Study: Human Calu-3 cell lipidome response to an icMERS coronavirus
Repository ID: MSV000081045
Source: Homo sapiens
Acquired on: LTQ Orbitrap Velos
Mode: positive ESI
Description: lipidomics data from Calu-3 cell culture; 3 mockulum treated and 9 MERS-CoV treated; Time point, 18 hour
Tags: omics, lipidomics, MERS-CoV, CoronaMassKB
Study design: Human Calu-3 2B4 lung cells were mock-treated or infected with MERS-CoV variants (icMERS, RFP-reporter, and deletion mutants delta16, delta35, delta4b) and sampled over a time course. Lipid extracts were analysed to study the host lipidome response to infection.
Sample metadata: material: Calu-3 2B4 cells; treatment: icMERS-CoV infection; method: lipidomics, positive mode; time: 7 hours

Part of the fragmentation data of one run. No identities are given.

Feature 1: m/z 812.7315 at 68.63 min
{"m_z": [795.7854, 794.8866, 753.6408, 752.6091, 725.5574, 627.6454, 539.5679, 537.6069, 474.3974, 207.9807], "abundance": [19, 16, 17, 10, 9, 23, 13, 100, 9, 8]}

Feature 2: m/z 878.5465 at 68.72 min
{"m_z": [819.6248, 695.6316, 673.6489, 397.0635, 274.9702, 184.0735, 146.9820, 124.9999, 111.1166, 97.1010], "abundance": [42, 16, 21, 4, 3, 100, 36, 2, 3, 5]}

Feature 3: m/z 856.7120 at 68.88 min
{"m_z": [839.7946, 838.9019, 837.9102, 798.8105, 797.6813, 796.7103, 585.5412, 575.6254, 509.5195, 183.9796], "abundance": [16, 9, 5, 4, 7, 9, 3, 4, 5, 100]}

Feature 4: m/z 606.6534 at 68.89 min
{"m_z": [589.7760, 588.7534, 587.8094, 341.1937, 298.3451, 284.3531, 267.3003, 266.3082, 256.3063, 228.2188], "abundance": [3, 12, 2, 2, 2, 100, 2, 2, 2, 3]}

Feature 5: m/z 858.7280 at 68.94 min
{"m_z": [841.8528, 840.8945, 839.8892, 799.6667, 798.7416, 717.7505, 602.5541, 594.5633, 184.9637, 183.9856], "abundance": [5, 8, 4, 2, 3, 8, 3, 3, 5, 100]}

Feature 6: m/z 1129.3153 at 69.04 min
{"m_z": [578.6242, 552.6083, 359.0284, 341.0197, 299.0621, 285.0102, 281.0512, 225.0431, 221.0847, 149.0452], "abundance": [100, 99, 22, 31, 34, 19, 39, 31, 44, 49]}

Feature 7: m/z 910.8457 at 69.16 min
{"m_z": [893.8404, 892.9813, 852.8727, 850.8380, 635.6783, 634.6745, 633.6864, 581.5291, 580.5821, 507.6140], "abundance": [33, 23, 14, 17, 100, 65, 21, 24, 22, 12]}

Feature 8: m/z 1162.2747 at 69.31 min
{"m_z": [583.6495, 582.6467, 581.6437, 580.6400, 564.6378, 563.6329, 325.3658, 324.3626, 297.3355, 296.3315], "abundance": [21, 85, 100, 40, 2, 2, 2, 2, 1, 2]}

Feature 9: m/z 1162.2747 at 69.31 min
{"m_z": [582.6375, 581.8392, 581.1156, 563.7914], "abundance": [57, 100, 87, 1]}

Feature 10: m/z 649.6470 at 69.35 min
{"m_z": [631.7548, 393.4473, 337.3950, 297.2961, 253.1766, 239.2612, 225.1615, 197.1552, 183.1412, 169.1242], "abundance": [43, 100, 44, 64, 39, 71, 38, 39, 37, 42]}

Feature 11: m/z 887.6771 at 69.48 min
{"m_z": [886.1607, 659.5596, 633.5446, 631.5220, 605.5109, 185.0775, 184.0737], "abundance": [15, 29, 50, 46, 47, 16, 100]}

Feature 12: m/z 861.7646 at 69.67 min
{"m_z": [313.2520, 187.0816, 186.0780, 185.0773, 184.0736, 125.0000, 109.1014, 104.1068, 98.9844, 95.0855], "abundance": [3, 2, 16, 31, 100, 7, 1, 2, 1, 2]}

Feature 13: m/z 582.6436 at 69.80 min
{"m_z": [563.8983, 353.6451, 352.6433, 325.6230, 324.6318, 297.6075, 296.6016, 269.6051, 268.5930], "abundance": [100, 7, 4, 11, 8, 9, 8, 4, 4]}

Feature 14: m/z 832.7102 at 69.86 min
{"m_z": [815.9222, 814.9520, 577.6411, 575.6366, 563.6138, 561.5863, 559.6223, 535.5862, 523.6025, 184.0163], "abundance": [11, 7, 30, 10, 21, 13, 8, 16, 9, 100]}

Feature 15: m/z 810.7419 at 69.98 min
{"m_z": [751.6242, 565.5963, 564.6093, 551.5853, 550.5924, 537.5739, 536.5810, 525.5627, 524.5715, 510.5577], "abundance": [67, 99, 100, 51, 62, 91, 82, 51, 64, 57]}

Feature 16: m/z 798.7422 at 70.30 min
{"m_z": [553.5109, 552.5078, 551.5040, 525.4794, 524.4766, 523.4727, 240.2408, 239.2373, 184.0736, 95.0854], "abundance": [61, 47, 12, 100, 94, 28, 6, 7, 10, 5]}

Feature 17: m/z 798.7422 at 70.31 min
{"m_z": [553.6180, 552.6661, 551.6782, 538.6401, 525.5773, 524.6499, 523.7557, 497.6074, 496.5977, 495.6041], "abundance": [32, 62, 22, 1, 50, 100, 48, 2, 4, 2]}

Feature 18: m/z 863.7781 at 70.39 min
{"m_z": [801.4684, 772.5753, 590.5026, 551.4923, 411.8864, 313.2535, 201.1198, 169.9064, 165.0318, 163.7940], "abundance": [42, 41, 56, 71, 37, 100, 38, 42, 39, 38]}

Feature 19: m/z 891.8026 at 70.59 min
{"m_z": [874.9518, 873.9307, 872.9562, 833.4689, 831.7502, 635.6957, 621.6862, 609.6585, 577.6044, 549.5822], "abundance": [46, 69, 30, 30, 44, 100, 38, 39, 35, 29]}

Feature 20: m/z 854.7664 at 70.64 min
{"m_z": [601.6443, 600.6376, 599.6065, 598.6218, 597.6364, 573.5901, 572.5960, 571.5736, 510.5884, 509.6140], "abundance": [42, 55, 82, 100, 39, 53, 70, 28, 35, 26]}

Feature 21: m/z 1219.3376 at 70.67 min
{"m_z": [612.6857, 611.6816, 610.6782, 609.6751, 608.6725, 592.6675, 353.3979, 352.3947, 297.3353, 296.3322], "abundance": [5, 44, 100, 91, 28, 3, 2, 2, 3, 2]}

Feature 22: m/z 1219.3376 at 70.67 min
{"m_z": [611.6517, 610.7527, 610.0106, 609.1902, 592.8302, 591.8508], "abundance": [23, 67, 100, 50, 1, 1]}

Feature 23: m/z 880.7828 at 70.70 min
{"m_z": [822.7500, 626.5605, 625.5630, 624.5723, 623.5813, 601.5487, 600.5680, 599.5491, 598.5454, 597.5714], "abundance": [19, 30, 43, 70, 24, 22, 54, 56, 100, 54]}

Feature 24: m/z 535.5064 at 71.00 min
{"m_z": [517.5402, 313.3586, 307.3419, 295.3166, 289.3051, 281.3236, 237.2757, 225.1828, 135.0515, 123.0524], "abundance": [45, 29, 100, 35, 56, 74, 35, 27, 31, 31]}

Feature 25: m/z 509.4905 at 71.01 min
{"m_z": [491.1400, 454.5419, 451.0068, 281.2347, 269.2228, 263.2685, 225.1966, 211.1278, 169.0890, 155.0853], "abundance": [100, 31, 67, 79, 44, 31, 44, 36, 30, 30]}

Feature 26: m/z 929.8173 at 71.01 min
{"m_z": [912.9360, 912.0921, 673.6470, 655.6800, 645.6060, 629.6848, 601.6599, 580.6513, 579.6266, 578.6540], "abundance": [100, 27, 42, 19, 44, 24, 35, 18, 31, 20]}

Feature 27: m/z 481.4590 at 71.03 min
{"m_z": [464.4389, 463.4467, 462.4677, 426.5103, 297.2627, 281.3326, 225.1519, 169.1306, 113.1171, 109.0860], "abundance": [22, 91, 27, 59, 40, 57, 100, 32, 42, 22]}

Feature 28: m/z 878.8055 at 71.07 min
{"m_z": [861.8422, 860.8885, 605.5968, 604.6475, 603.6779, 579.5730, 578.6877, 577.7319, 565.6650, 550.6319], "abundance": [16, 8, 30, 43, 14, 63, 100, 38, 2, 2]}

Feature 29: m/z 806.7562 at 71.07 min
{"m_z": [535.4691, 449.2990, 324.3334, 268.2719, 267.2688, 239.2364, 217.1219, 185.0774, 184.0735, 142.1233], "abundance": [7, 4, 4, 26, 41, 5, 4, 8, 100, 5]}

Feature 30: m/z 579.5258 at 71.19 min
{"m_z": [504.5493, 322.2814, 321.2617, 314.2581, 266.2205, 265.2162, 248.2035, 247.2031, 240.2065, 239.2275], "abundance": [19, 21, 15, 17, 100, 98, 23, 24, 40, 55]}

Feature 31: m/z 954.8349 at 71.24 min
{"m_z": [937.8630, 936.9023, 655.6100, 654.6197, 653.6380, 652.6345, 651.6346, 607.6141, 606.6221, 605.6503], "abundance": [100, 80, 25, 39, 36, 38, 12, 29, 51, 23]}

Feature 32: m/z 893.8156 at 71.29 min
{"m_z": [876.9899, 875.9051, 875.1453, 611.6205, 605.6313, 594.6578, 593.6584, 592.6619, 565.7512, 564.6668], "abundance": [25, 100, 27, 43, 46, 54, 67, 36, 32, 44]}

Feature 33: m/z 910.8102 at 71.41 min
{"m_z": [893.8633, 892.9843, 653.6484, 628.6780, 627.5893, 626.5703, 625.5874, 565.6974, 564.6204, 563.6109], "abundance": [49, 24, 25, 37, 100, 74, 36, 56, 76, 23]}

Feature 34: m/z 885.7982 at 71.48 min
{"m_z": [868.8237, 867.8890, 629.6465, 603.6229, 601.6365, 579.6417, 573.5660, 555.5909, 545.5862, 527.5349], "abundance": [11, 48, 55, 58, 100, 11, 7, 10, 12, 15]}

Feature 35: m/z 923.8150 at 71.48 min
{"m_z": [906.8658, 905.9921, 865.8412, 653.6179, 640.6091, 639.6974, 626.6399, 593.6068, 578.5711, 577.5952], "abundance": [100, 39, 24, 34, 29, 41, 26, 31, 66, 34]}

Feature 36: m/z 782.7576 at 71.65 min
{"m_z": [723.4927, 599.5031, 577.5180, 523.4691, 509.4605, 369.7425, 263.8544, 184.0735, 146.9819, 97.1017], "abundance": [3, 13, 8, 4, 4, 4, 3, 100, 17, 3]}

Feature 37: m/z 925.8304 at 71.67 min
{"m_z": [908.8758, 907.9436, 867.8654, 652.6989, 643.6775, 626.6476, 580.6856, 579.5919, 578.6788, 577.6277], "abundance": [100, 60, 33, 28, 26, 27, 44, 59, 41, 19]}

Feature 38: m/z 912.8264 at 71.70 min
{"m_z": [895.9286, 894.9619, 628.7080, 627.6788, 613.6767, 612.7023, 580.6569, 579.6583, 565.6472, 564.6423], "abundance": [100, 21, 16, 16, 15, 12, 14, 13, 29, 38]}

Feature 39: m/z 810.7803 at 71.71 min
{"m_z": [804.9454, 627.5314, 624.1552, 565.5239, 551.5017, 537.4878, 523.4701, 184.0735, 168.8556, 123.1167], "abundance": [3, 4, 3, 4, 15, 30, 8, 100, 3, 4]}

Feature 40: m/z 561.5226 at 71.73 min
{"m_z": [543.5256, 307.2605, 289.2478, 205.1774, 177.0501, 163.1270, 148.9901, 135.0655, 123.0124, 120.9870], "abundance": [16, 100, 51, 12, 12, 13, 18, 19, 14, 14]}

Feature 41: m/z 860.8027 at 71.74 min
{"m_z": [573.8152, 323.3291, 267.2680, 186.0783, 185.0773, 184.0736, 124.9997], "abundance": [1, 3, 4, 7, 21, 100, 2]}

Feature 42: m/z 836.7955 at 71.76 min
{"m_z": [806.8562, 591.5387, 577.5219, 563.5038, 551.5031, 549.4868, 537.4894, 535.4707, 239.2370, 184.0734], "abundance": [7, 14, 30, 100, 32, 19, 37, 8, 9, 73]}

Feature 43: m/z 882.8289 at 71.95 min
{"m_z": [627.6075, 609.6693, 608.6454, 607.6193, 601.5711, 599.5617, 582.6063, 581.5878, 580.5816, 579.6077], "abundance": [72, 51, 65, 55, 56, 82, 65, 96, 100, 75]}

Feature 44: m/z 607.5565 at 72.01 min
{"m_z": [590.7439, 532.5715, 342.3087, 341.3196, 268.2167, 267.2220, 266.2298, 265.2346, 248.2306, 247.2330], "abundance": [43, 24, 22, 20, 36, 57, 97, 100, 25, 26]}

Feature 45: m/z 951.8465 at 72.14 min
{"m_z": [934.9680, 934.0092, 933.0163, 668.6816, 667.6395, 652.6136, 606.6511, 605.6167, 604.5944, 603.6299], "abundance": [100, 45, 17, 14, 14, 16, 44, 39, 28, 18]}

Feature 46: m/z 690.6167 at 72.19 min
{"m_z": [475.3638, 455.7112, 389.9981, 352.9309, 184.0733], "abundance": [8, 7, 7, 8, 100]}

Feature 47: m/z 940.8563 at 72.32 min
{"m_z": [923.9746, 923.1573, 656.6683, 655.6904, 641.6772, 640.6879, 607.6967, 593.6718, 592.6962, 591.7072], "abundance": [100, 13, 10, 14, 14, 8, 7, 28, 33, 9]}

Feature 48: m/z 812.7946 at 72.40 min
{"m_z": [795.8434, 794.8145, 793.8480, 755.0807, 567.6689, 565.8896, 552.6508, 539.6901, 538.6279, 537.6061], "abundance": [26, 30, 17, 13, 16, 8, 15, 100, 93, 28]}

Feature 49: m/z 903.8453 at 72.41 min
{"m_z": [886.8494, 885.9466, 630.6539, 606.6199, 605.5685, 604.5884, 603.5870, 602.5784, 580.6667, 576.6487], "abundance": [26, 6, 5, 6, 5, 100, 47, 7, 3, 3]}

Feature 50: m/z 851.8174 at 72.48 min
{"m_z": [834.9456, 606.6535, 580.6331, 579.6394, 578.6105, 577.6024, 552.5679, 551.6027, 550.5693, 549.5765], "abundance": [9, 6, 5, 3, 100, 52, 55, 32, 11, 6]}

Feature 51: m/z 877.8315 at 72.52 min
{"m_z": [860.8985, 859.6357, 606.7844, 605.6843, 604.6628, 603.6305, 578.6261, 577.6419, 576.6543, 575.6058], "abundance": [17, 3, 6, 3, 50, 24, 100, 56, 7, 3]}

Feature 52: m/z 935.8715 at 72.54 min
{"m_z": [918.9618, 636.6954, 635.7059, 634.7106, 633.7035, 608.6743, 607.6632, 606.6716, 605.6654, 579.6335], "abundance": [38, 60, 100, 98, 68, 40, 69, 62, 35, 39]}

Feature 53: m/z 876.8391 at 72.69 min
{"m_z": [859.7784, 605.6110, 603.5985, 591.6084, 589.6133, 579.5846, 577.5919, 575.5719, 563.5866, 549.5651], "abundance": [19, 5, 52, 5, 2, 3, 100, 5, 6, 3]}

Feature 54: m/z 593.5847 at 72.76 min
{"m_z": [576.6212, 575.5978, 337.3887, 327.3656, 309.3342, 291.3203, 281.3500, 267.2805, 253.2714, 169.1735], "abundance": [23, 54, 29, 18, 100, 22, 31, 24, 25, 29]}

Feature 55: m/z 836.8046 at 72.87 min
{"m_z": [677.0067, 577.5159, 563.5037, 558.6182, 549.4913, 537.4861, 265.2536, 256.2663, 184.0735, 95.0852], "abundance": [5, 7, 29, 5, 5, 13, 6, 5, 100, 10]}

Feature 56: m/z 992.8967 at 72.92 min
{"m_z": [975.9456, 975.1566, 936.8888, 736.7536, 693.7678, 664.7313, 663.7563, 651.6197, 647.7469, 645.6618], "abundance": [100, 15, 5, 3, 26, 8, 4, 6, 4, 61]}

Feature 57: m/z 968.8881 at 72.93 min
{"m_z": [951.9969, 951.1534, 950.0854, 695.7688, 669.7222, 668.7418, 641.6793, 621.7155, 620.7419, 619.7490], "abundance": [100, 12, 5, 4, 8, 7, 4, 32, 33, 12]}

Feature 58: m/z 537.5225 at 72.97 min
{"m_z": [519.6203, 297.2617, 281.1893, 263.2203, 239.1908, 225.1532, 169.0957, 155.0681, 141.0816, 127.0401], "abundance": [23, 34, 100, 31, 17, 38, 19, 22, 18, 17]}

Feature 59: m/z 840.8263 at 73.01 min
{"m_z": [823.9352, 822.8949, 821.8076, 793.7288, 783.9067, 782.7269, 781.5168, 567.7030, 566.7133, 565.7191], "abundance": [20, 100, 11, 22, 11, 13, 14, 72, 68, 14]}

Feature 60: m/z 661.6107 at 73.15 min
{"m_z": [587.6622, 405.4216, 377.3831, 349.3460, 331.3389, 323.3496, 321.3225, 265.2431, 247.2993, 239.1926], "abundance": [21, 38, 14, 100, 23, 12, 42, 45, 13, 18]}

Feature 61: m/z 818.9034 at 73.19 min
{"m_z": [802.0318, 801.0231, 590.8016, 562.7570, 534.7346, 506.6861], "abundance": [11, 100, 16, 44, 14, 16]}

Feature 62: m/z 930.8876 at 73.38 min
{"m_z": [913.9724, 913.1953, 659.7244, 657.7142, 645.7220, 631.6564, 629.7161, 603.6729, 591.6938, 577.6530], "abundance": [75, 13, 16, 37, 12, 100, 18, 49, 11, 12]}

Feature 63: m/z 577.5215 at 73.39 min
{"m_z": [559.5305, 558.5864, 503.5027, 321.3141, 313.2705, 265.2258, 247.2080, 239.1843, 149.0376, 135.0059], "abundance": [35, 11, 17, 19, 19, 100, 22, 45, 11, 11]}

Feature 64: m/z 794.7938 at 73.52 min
{"m_z": [535.6026, 507.6199, 493.5688, 479.5681, 451.5174, 423.4701, 409.4688, 381.4435, 353.3823, 325.3472], "abundance": [36, 85, 27, 100, 54, 35, 33, 43, 64, 46]}

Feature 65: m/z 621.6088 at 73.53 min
{"m_z": [392.4139, 391.4070, 374.3826, 373.3892, 365.3701, 364.3856, 363.3552, 346.3671, 345.3524, 134.9506], "abundance": [35, 16, 22, 13, 12, 100, 60, 50, 29, 12]}

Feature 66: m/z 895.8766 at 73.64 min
{"m_z": [631.4903, 511.1963, 397.3162, 315.1087, 313.2538, 184.0729, 125.1330, 123.1189, 109.1008, 97.1007], "abundance": [38, 37, 43, 37, 58, 100, 52, 44, 41, 58]}

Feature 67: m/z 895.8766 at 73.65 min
{"m_z": [878.9184, 877.9051, 837.8471, 622.7919, 621.6934, 620.6776, 596.7635, 595.6508, 594.7525, 565.5984], "abundance": [49, 100, 13, 40, 57, 31, 21, 33, 30, 28]}

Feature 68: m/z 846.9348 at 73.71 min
{"m_z": [846.9385, 829.9332, 828.9307, 594.6564, 592.6672, 591.6653, 590.6618, 562.6309, 535.6025, 534.5990], "abundance": [100, 3, 4, 1, 1, 3, 8, 1, 2, 5]}

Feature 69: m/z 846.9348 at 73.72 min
{"m_z": [830.1827, 829.1351, 590.9276, 562.8923, 534.8374], "abundance": [7, 100, 53, 4, 26]}

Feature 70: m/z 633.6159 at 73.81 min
{"m_z": [615.6261, 391.4562, 377.4240, 363.4252, 359.4154, 349.3991, 321.3112, 293.3034, 265.2436, 247.2346], "abundance": [27, 25, 100, 11, 54, 11, 10, 9, 10, 11]}

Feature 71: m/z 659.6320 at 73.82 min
{"m_z": [641.6753, 391.4169, 377.3969, 359.3817, 321.3305, 265.2378, 261.2355, 247.1957, 233.1910, 205.0967], "abundance": [30, 57, 100, 54, 14, 12, 10, 13, 11, 11]}

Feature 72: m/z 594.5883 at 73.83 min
{"m_z": [356.4521], "abundance": [100]}

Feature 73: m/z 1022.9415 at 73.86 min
{"m_z": [1006.0099, 1004.8936, 749.7643, 723.7977, 721.8287, 677.8303, 676.7855, 675.7438, 673.8317, 653.4644], "abundance": [100, 11, 5, 10, 8, 24, 17, 36, 9, 5]}

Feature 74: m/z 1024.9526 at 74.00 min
{"m_z": [1008.0466, 1007.2440, 1006.2397, 967.1614, 965.0895, 740.7476, 692.7875, 677.7261, 676.7729, 315.2822], "abundance": [100, 60, 8, 22, 7, 8, 10, 26, 28, 8]}

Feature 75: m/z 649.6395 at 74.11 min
{"m_z": [631.6136, 393.4257, 392.4177, 391.3937, 375.3820, 374.4120, 373.4165, 364.4269, 298.3114, 297.2675], "abundance": [7, 36, 100, 49, 19, 51, 29, 6, 6, 6]}

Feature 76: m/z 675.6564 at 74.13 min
{"m_z": [657.6944, 656.7789, 401.4305, 393.4278, 392.4286, 391.4301, 374.4128, 373.4073, 307.2581, 261.2488], "abundance": [11, 7, 9, 28, 100, 74, 51, 45, 12, 6]}

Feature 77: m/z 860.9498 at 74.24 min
{"m_z": [860.9543, 370.3683, 356.3887, 352.3569, 186.0781, 185.0774, 184.0735, 125.0000, 111.1166, 97.1012], "abundance": [52, 7, 2, 3, 6, 19, 100, 3, 3, 4]}

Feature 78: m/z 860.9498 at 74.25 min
{"m_z": [843.9488, 843.1414, 842.2126, 800.8669, 604.6230, 603.8363, 563.6355, 561.6373, 370.3774, 184.0638], "abundance": [100, 46, 7, 4, 9, 4, 4, 3, 15, 15]}

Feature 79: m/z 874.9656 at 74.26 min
{"m_z": [874.9702, 857.9639, 856.9602, 619.6959, 618.6929, 591.6645, 590.6613, 563.6336, 562.6298, 184.0739], "abundance": [100, 3, 4, 2, 3, 1, 3, 2, 5, 1]}

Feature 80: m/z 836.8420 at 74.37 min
{"m_z": [653.6138, 653.5278, 577.5222, 563.5042, 551.4993, 186.0779, 184.0735, 146.9825, 109.1013, 97.1007], "abundance": [3, 4, 4, 8, 3, 3, 100, 4, 3, 3]}

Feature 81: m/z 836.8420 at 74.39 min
{"m_z": [563.6052, 535.6238, 521.6503, 507.5933, 479.5442, 451.5262, 423.4781, 395.4557, 367.3889, 339.3452], "abundance": [39, 47, 22, 100, 81, 87, 63, 47, 57, 26]}

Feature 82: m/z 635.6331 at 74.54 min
{"m_z": [618.7442, 617.5786, 599.6044, 577.5677, 575.4097, 561.4226, 511.6737, 356.4415, 239.2247, 225.1752], "abundance": [100, 55, 8, 6, 14, 6, 5, 7, 8, 6]}

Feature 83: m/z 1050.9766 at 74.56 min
{"m_z": [1034.0060, 1033.0958, 768.7318, 767.7797, 712.6569, 711.6987, 703.8663, 684.6320, 683.6263, 656.6120], "abundance": [100, 27, 16, 13, 12, 15, 62, 13, 16, 12]}

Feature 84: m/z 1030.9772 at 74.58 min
{"m_z": [1014.0624, 760.0023, 731.8497, 729.8640, 717.8134, 703.7928, 689.8623, 645.7032, 631.7155, 617.6718], "abundance": [19, 14, 100, 20, 45, 50, 15, 28, 48, 46]}

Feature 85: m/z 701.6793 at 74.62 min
{"m_z": [683.5999, 419.4782, 401.4785, 391.4506, 373.4320, 363.4084, 307.3514, 289.2767, 275.2899, 247.2342], "abundance": [22, 90, 52, 100, 52, 10, 11, 10, 9, 9]}

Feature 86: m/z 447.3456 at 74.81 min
{"m_z": [429.4324, 389.2746, 307.1613, 289.0626, 166.9599, 148.9318, 141.0161, 99.0521, 85.0507, 83.0971], "abundance": [7, 2, 46, 100, 3, 16, 87, 25, 28, 2]}

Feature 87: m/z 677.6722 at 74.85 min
{"m_z": [660.7433, 659.7185, 642.6216, 641.5344, 621.5148, 620.6251, 619.4228, 617.5342, 393.4331, 323.3528], "abundance": [42, 100, 12, 13, 12, 13, 14, 28, 12, 12]}

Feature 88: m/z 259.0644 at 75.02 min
{"m_z": [242.1492, 241.1472, 240.2246, 231.1926, 217.0879, 202.1972, 199.0598, 165.0910, 159.1259, 147.0612], "abundance": [30, 100, 19, 16, 46, 17, 44, 14, 16, 20]}

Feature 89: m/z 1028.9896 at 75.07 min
{"m_z": [821.6459, 747.2635, 390.0318, 389.0315, 228.9288, 216.0791, 204.7916, 190.7976, 184.0736], "abundance": [18, 21, 34, 29, 16, 18, 21, 19, 100]}

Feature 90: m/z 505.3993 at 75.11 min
{"m_z": [497.1447, 496.2028, 489.3884, 488.4449, 487.4358, 469.5099, 461.4829, 447.1771, 445.3227, 417.3501], "abundance": [15, 5, 4, 23, 100, 10, 7, 21, 22, 5]}

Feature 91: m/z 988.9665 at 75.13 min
{"m_z": [971.9553, 970.9556, 715.6743, 689.7057, 688.7612, 687.7195, 661.7166, 605.6202, 603.6564, 577.6219], "abundance": [36, 17, 22, 100, 8, 32, 9, 31, 31, 30]}

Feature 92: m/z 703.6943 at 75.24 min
{"m_z": [686.7452, 685.7124, 419.4885, 391.4395, 373.4238, 365.3130, 364.3031, 340.2786, 335.3129, 184.0222], "abundance": [15, 73, 26, 52, 25, 62, 64, 22, 17, 100]}

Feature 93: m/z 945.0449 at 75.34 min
{"m_z": [928.0806, 927.2639, 926.3696, 909.9387, 908.6438, 886.8944, 885.7566, 782.8672, 645.8148, 370.4396], "abundance": [100, 42, 17, 5, 3, 6, 7, 9, 4, 5]}

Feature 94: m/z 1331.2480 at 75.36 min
{"m_z": [1315.3479, 1314.4580, 1313.6354, 1274.5204, 1273.3838, 1272.2238, 1245.3042, 1233.2372, 1023.0074, 463.5026], "abundance": [100, 21, 8, 7, 5, 15, 5, 5, 5, 5]}

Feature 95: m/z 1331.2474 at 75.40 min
{"m_z": [1314.2587, 1313.4675, 1312.4703, 1158.2198, 1090.1566, 749.6206, 681.7346, 483.5219, 475.4384, 367.2993], "abundance": [100, 24, 14, 9, 8, 7, 7, 6, 7, 6]}

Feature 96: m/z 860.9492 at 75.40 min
{"m_z": [860.9528, 842.9428, 356.3892, 352.3941, 338.3785, 301.3299, 300.3265, 296.3318, 282.3161, 184.0735], "abundance": [61, 13, 59, 19, 10, 9, 100, 29, 14, 17]}

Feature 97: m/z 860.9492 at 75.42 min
{"m_z": [844.0544, 843.0699, 357.4280, 356.4234, 328.3553, 300.3369, 296.3319, 282.3224, 184.0316], "abundance": [31, 100, 6, 72, 6, 80, 12, 7, 8]}

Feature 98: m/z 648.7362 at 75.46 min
{"m_z": [648.7395, 648.5661, 648.5234, 648.4856, 648.4241, 648.3790], "abundance": [100, 1, 1, 1, 1, 1]}

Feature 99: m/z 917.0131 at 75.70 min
{"m_z": [917.0198, 899.0215, 848.1584, 773.9965, 733.7798, 617.5457, 508.5563, 283.0212, 184.0741, 115.0774], "abundance": [100, 20, 11, 11, 14, 20, 11, 14, 42, 12]}

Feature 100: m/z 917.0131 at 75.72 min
{"m_z": [900.0370, 899.1526, 898.3781, 859.3521, 858.6795, 857.8138, 856.8887, 832.7426, 617.6825, 603.6394], "abundance": [100, 81, 12, 37, 18, 13, 25, 14, 28, 15]}
